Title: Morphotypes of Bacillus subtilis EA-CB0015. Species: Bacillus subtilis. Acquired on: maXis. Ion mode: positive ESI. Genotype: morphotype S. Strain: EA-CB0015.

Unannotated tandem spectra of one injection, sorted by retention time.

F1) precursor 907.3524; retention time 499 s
907.355:999 904.568:15 903.568:23 887.362:15 886.368:27 740.461:15 739.458:34 549.321:21 537.496:16 415.146:20 313.276:15 198.974:15 137.058:18 119.089:22

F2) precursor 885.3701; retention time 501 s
885.371:399 808.312:191 807.319:261 768.297:102 767.294:537 717.443:89 689.244:249 650.221:107 649.213:221 571.161:188 377.052:166 195.002:575 120.093:142 119.088:999

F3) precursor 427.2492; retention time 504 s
427.250:431 281.066:363 265.076:326 248.009:162 247.011:999 232.996:869 231.013:329 229.002:861 217.002:266 214.985:407 213.007:767 198.990:434 197.012:664 179.002:254

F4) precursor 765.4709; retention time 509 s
765.480:130 762.523:47 523.398:94 522.395:499 521.394:999 521.339:84 521.281:51 393.292:143 369.259:39 213.055:36 198.975:54 137.134:41 123.084:39 112.125:42

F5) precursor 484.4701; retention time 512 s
484.471:171 378.799:26 283.259:51 274.275:120 259.867:26 258.266:49 257.263:146 256.261:775 255.230:999 239.071:32 189.108:30 151.106:27 102.097:82 96.057:30

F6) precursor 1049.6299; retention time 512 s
1049.628:999 821.431:52 807.408:45 794.384:64 793.389:89 524.466:88 523.467:132 313.274:77 299.257:43 286.244:46 285.243:67 195.004:34 173.024:27 145.051:50

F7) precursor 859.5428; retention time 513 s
859.548:999 632.342:94 631.328:59 631.276:70 603.288:147 583.357:56 524.481:75 495.431:85 291.118:70 285.243:64 284.824:81 259.173:112 252.866:53 223.948:61

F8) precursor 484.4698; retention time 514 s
484.466:314 283.255:35 275.277:40 274.275:74 257.261:121 256.262:999 255.231:898 229.231:38 228.236:59 179.103:37 134.110:42 133.096:32 105.070:32 102.089:40

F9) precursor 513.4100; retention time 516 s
513.411:999 423.322:60 341.298:56 326.807:52 316.186:54 311.291:68 283.255:50 256.252:57 227.141:51 197.128:57 115.072:50 109.105:54 107.089:60 98.987:80

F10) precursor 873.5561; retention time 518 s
873.556:999 645.350:73 632.337:26 631.334:82 617.307:22 511.460:26 510.460:14 509.456:21 365.107:21 300.260:38 299.261:18 285.251:21 179.099:15 109.071:13

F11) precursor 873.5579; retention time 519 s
873.557:999 646.368:21 645.347:62 633.322:17 632.330:45 631.333:132 631.246:21 617.307:19 510.453:42 301.260:22 299.263:31 286.239:27 285.243:27 109.104:16

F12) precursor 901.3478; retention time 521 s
901.350:605 783.273:265 665.189:193 509.191:197 491.178:229 431.142:140 394.156:298 393.158:836 391.111:276 315.108:251 275.084:267 195.005:192 119.089:803 99.030:999

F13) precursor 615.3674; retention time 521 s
319.191:26 171.103:32 153.094:40 149.099:132 148.085:20 147.082:243 135.113:20 134.105:83 133.103:999 111.082:21 105.075:32 104.064:22

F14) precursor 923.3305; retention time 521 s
923.324:999 789.975:76 753.464:94 695.355:74 638.361:82 637.352:197 532.167:205 531.175:478 527.292:100 524.477:79 343.119:79 175.042:78 148.093:74 147.054:80

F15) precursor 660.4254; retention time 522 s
551.316:82 495.250:75 347.261:69 333.160:84 323.183:85 319.191:167 301.182:67 247.125:83 153.090:82 150.101:80 149.096:136 147.084:278 134.110:130 133.101:999

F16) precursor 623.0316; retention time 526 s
623.032:845 558.015:322 541.005:125 540.006:999 478.990:67 477.989:386 475.991:279 455.986:197 415.970:148 413.978:141 393.970:255 351.958:129 331.953:129 289.941:115

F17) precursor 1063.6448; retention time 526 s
1063.647:999 821.413:48 808.404:22 807.404:50 807.254:21 538.496:36 537.480:40 314.276:44 313.272:55 301.269:26 300.261:36 299.259:64 195.008:31 145.055:43

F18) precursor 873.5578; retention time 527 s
873.557:999 751.241:50 645.332:112 631.375:84 631.325:182 523.462:79 397.135:54 323.153:62 300.257:54 299.252:68 247.181:57 233.179:49 147.055:52 95.087:57

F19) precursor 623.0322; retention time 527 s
623.032:817 558.015:350 541.011:94 540.005:999 477.988:333 475.994:211 455.986:213 415.972:133 413.977:148 393.968:256 353.955:68 351.958:80 331.950:115 289.941:84

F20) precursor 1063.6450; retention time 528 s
1063.645:999 873.562:52 808.402:51 807.393:96 537.479:61 504.092:53 432.356:54 314.272:59 313.278:126 301.261:66 299.258:55 285.239:59 184.956:53 109.028:61

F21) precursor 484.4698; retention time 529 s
484.471:315 284.258:88 283.262:274 283.219:100 275.277:168 274.271:191 257.262:193 256.261:946 256.231:409 255.229:999 228.232:458 212.236:327 200.196:71 102.095:110

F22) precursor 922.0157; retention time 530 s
922.014:999 753.488:78 527.300:151 524.483:102 523.471:120 473.248:60 472.238:103 415.164:85 300.256:146 299.256:462 289.067:60 214.100:59 198.969:94 163.103:64

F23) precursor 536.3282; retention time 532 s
422.234:26 421.232:88 383.175:47 366.170:165 365.165:852 327.119:75 310.109:243 309.103:999 282.277:68 271.052:61 255.044:34 254.046:102 253.042:882 147.116:54

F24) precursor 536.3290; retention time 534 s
421.227:87 383.180:89 366.173:104 365.166:678 328.107:57 327.116:67 310.101:146 309.100:665 299.250:46 282.275:268 271.049:59 254.046:99 253.041:999 95.088:92

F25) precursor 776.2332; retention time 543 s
371.101:305 359.025:589 357.066:212 356.067:248 355.067:999 300.061:149 299.061:606 297.084:149 285.007:275 281.050:176 225.044:249 223.065:500 195.003:149 167.056:191

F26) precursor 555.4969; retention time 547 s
538.498:59 537.487:193 327.286:58 314.277:165 313.272:999 300.260:190 299.256:969 285.238:73 257.247:52 243.231:66 137.135:49 123.119:60 109.105:93 95.089:79

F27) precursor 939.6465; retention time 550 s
539.527:34 539.487:46 538.489:256 537.484:554 328.290:24 327.289:151 315.281:26 314.276:137 313.272:833 301.269:27 300.261:178 299.256:999 286.243:46 285.241:178

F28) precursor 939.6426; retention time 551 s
539.503:59 538.489:284 537.485:515 537.404:39 327.287:116 314.275:147 313.272:999 313.221:80 301.263:33 300.259:201 299.257:951 299.187:47 285.242:197 239.234:39

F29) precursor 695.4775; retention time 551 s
551.494:84 525.469:104 524.470:236 523.470:999 356.280:84 355.282:243 313.269:159 285.240:73 239.235:144 211.201:182 193.088:72 135.119:81 123.120:181 109.104:173

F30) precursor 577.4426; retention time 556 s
577.447:999 310.311:82 307.161:81 307.121:75 289.151:206 283.120:95 265.178:119 262.160:169 261.149:502 247.135:140 207.136:90 201.125:81 192.078:68 123.079:68

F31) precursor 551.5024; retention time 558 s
551.503:999 235.243:95 208.211:106 179.181:61 151.147:222 137.135:211 125.131:63 124.126:88 121.106:116 111.123:100 109.103:372 97.108:156 96.094:179 95.089:564

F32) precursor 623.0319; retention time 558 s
623.032:944 558.016:317 541.006:114 540.004:999 477.987:415 475.991:276 457.981:77 455.987:228 415.973:158 413.975:195 393.970:206 351.959:88 331.952:162 289.942:69

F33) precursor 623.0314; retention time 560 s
623.032:999 558.014:389 541.010:123 540.004:977 477.988:368 475.991:227 457.982:96 455.986:269 415.973:211 413.975:142 393.968:272 331.951:158 329.955:96 289.943:112

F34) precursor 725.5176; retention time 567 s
725.519:999 552.505:23 551.494:68 498.308:43 497.309:117 483.291:107 470.278:45 469.274:162 313.274:58 297.239:25 285.240:29 145.052:34 119.088:26 109.106:25

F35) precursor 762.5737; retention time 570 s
525.474:56 524.475:208 523.469:562 523.401:53 314.275:240 313.272:793 300.263:158 299.258:769 286.243:198 285.242:999 239.234:64 195.001:161 109.106:63 95.091:86

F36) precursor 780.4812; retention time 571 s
780.482:999 726.514:51 725.530:152 565.516:48 518.185:34 512.334:32 463.200:30 462.192:40 457.275:39 456.262:38 434.183:40 400.209:58 344.136:47 147.118:34

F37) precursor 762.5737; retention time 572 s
591.457:37 525.489:41 524.484:137 523.473:389 314.275:176 313.271:999 300.249:36 299.255:235 286.243:167 285.239:734 211.212:48 195.002:224 123.122:47 95.089:46

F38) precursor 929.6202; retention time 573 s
929.621:999 687.387:27 673.378:26 660.382:11 659.360:39 646.348:17 645.345:56 566.517:18 342.308:8 327.292:14 314.276:9 313.267:13 300.261:16 299.259:22

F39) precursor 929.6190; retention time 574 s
929.620:999 688.393:10 687.387:19 674.376:19 673.378:23 660.365:13 659.361:40 646.353:26 645.344:59 631.326:10 566.528:17 341.300:16 327.295:10 299.255:17

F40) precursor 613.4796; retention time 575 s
613.478:999 570.475:9 569.484:13 542.456:15 541.456:28 484.432:8 471.345:14 427.361:8 361.191:13 285.021:9 155.112:7 154.094:9 136.087:7 109.108:7

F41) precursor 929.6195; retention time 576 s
929.618:999 688.387:17 687.397:42 673.372:12 659.358:10 646.348:31 645.347:97 567.527:9 566.524:13 565.518:10 342.305:16 341.294:9 300.263:19 299.261:25

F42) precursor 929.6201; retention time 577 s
929.619:999 688.400:13 687.390:47 673.379:6 647.343:8 646.350:36 645.347:114 567.523:8 566.519:11 565.522:6 342.309:10 341.304:19 300.261:13 299.258:21

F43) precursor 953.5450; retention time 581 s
732.414:109 731.415:264 711.283:69 676.354:120 675.351:372 621.299:67 620.294:214 619.291:570 564.231:370 563.225:999 471.242:81 415.173:210 163.113:220 149.061:73

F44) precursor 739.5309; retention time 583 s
739.533:999 565.515:107 551.499:55 523.458:86 497.316:99 484.307:51 483.291:138 469.288:45 299.258:87 216.983:63 198.974:108 157.092:49 123.122:46 97.032:54

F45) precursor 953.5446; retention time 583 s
732.415:260 731.421:321 676.354:192 675.351:462 620.291:180 619.284:678 564.229:460 563.223:999 415.180:308 299.264:167 205.122:276 163.115:271 149.060:114 107.054:261

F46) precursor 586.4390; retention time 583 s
558.009:467 530.384:821 529.382:531 528.381:397 513.359:264 475.312:524 474.312:999 427.256:276 418.245:258 341.306:255 299.257:443 284.294:492 228.993:270 218.084:264

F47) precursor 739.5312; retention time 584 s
739.535:999 551.503:15 523.472:20 498.318:24 497.305:80 484.290:55 483.290:225 483.217:20 313.277:41 300.260:28 299.251:30 225.217:25 203.050:15 198.977:27

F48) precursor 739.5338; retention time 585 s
739.534:999 498.313:33 497.305:128 485.292:30 484.300:47 483.292:213 461.307:16 313.269:33 301.262:13 299.256:35 239.237:17 198.976:25 127.040:22 110.110:16

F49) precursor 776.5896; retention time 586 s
538.491:179 537.488:410 327.288:113 315.280:38 314.276:156 313.271:878 300.258:172 299.257:999 285.239:134 243.231:35 215.126:114 195.000:42 151.148:40 95.090:38

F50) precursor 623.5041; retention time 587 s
558.012:187 540.005:641 518.464:205 517.459:522 477.990:199 276.166:182 275.162:999 257.152:351 247.168:741 229.158:888 219.100:227 201.164:388 191.106:479 149.098:490

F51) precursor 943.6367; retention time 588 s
943.633:999 701.415:33 687.394:21 673.378:67 659.375:39 646.339:20 645.353:32 631.339:26 585.445:33 581.537:19 580.536:19 381.230:19 381.190:51 335.180:18

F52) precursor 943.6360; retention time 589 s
943.636:999 701.395:31 674.383:43 673.382:42 646.345:49 645.348:62 631.330:19 580.514:22 396.201:20 381.186:32 379.176:34 355.317:28 300.262:24 285.244:27

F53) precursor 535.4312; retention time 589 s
533.409:78 426.799:77 408.791:112 381.803:78 365.162:153 336.795:144 318.792:78 309.099:229 299.302:136 282.276:999 281.293:120 151.145:85 147.115:75 133.975:120

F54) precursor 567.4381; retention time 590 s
567.440:999 369.300:41 341.263:49 328.345:32 311.308:101 310.310:227 309.329:31 299.305:59 283.282:50 282.275:294 281.292:99 248.175:41 223.095:31 202.172:54

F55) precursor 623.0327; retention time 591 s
623.035:689 558.019:368 541.011:122 540.007:999 477.989:329 475.992:182 455.983:223 415.975:124 413.976:146 393.969:253 351.953:117 331.953:103 275.163:125 247.166:172

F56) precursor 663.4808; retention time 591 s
663.483:999 607.498:55 589.446:80 551.335:108 536.440:51 535.442:58 503.362:51 496.263:70 495.260:170 419.308:93 219.136:54 213.091:71 212.209:51 149.135:83

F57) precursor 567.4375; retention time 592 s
567.436:999 468.342:27 467.350:72 327.342:25 311.310:40 310.314:122 309.320:26 299.300:44 283.294:37 282.277:140 281.299:30 195.106:69 177.094:30 167.110:34

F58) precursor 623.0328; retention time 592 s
623.032:919 558.020:382 541.011:181 540.005:999 478.983:104 477.985:665 475.992:255 455.984:289 415.974:109 413.975:210 393.966:251 351.957:123 331.951:162 275.159:101

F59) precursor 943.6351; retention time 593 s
943.632:999 702.408:20 701.409:30 646.362:20 645.344:63 631.326:54 580.555:29 355.313:19 355.177:19 341.301:17 328.285:24 300.258:27 285.238:28 140.075:18

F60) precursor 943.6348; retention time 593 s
943.634:999 715.418:15 701.407:25 660.350:17 659.356:26 646.357:19 645.355:54 632.324:15 631.331:70 369.330:16 355.316:17 299.256:28 295.151:14 285.245:45
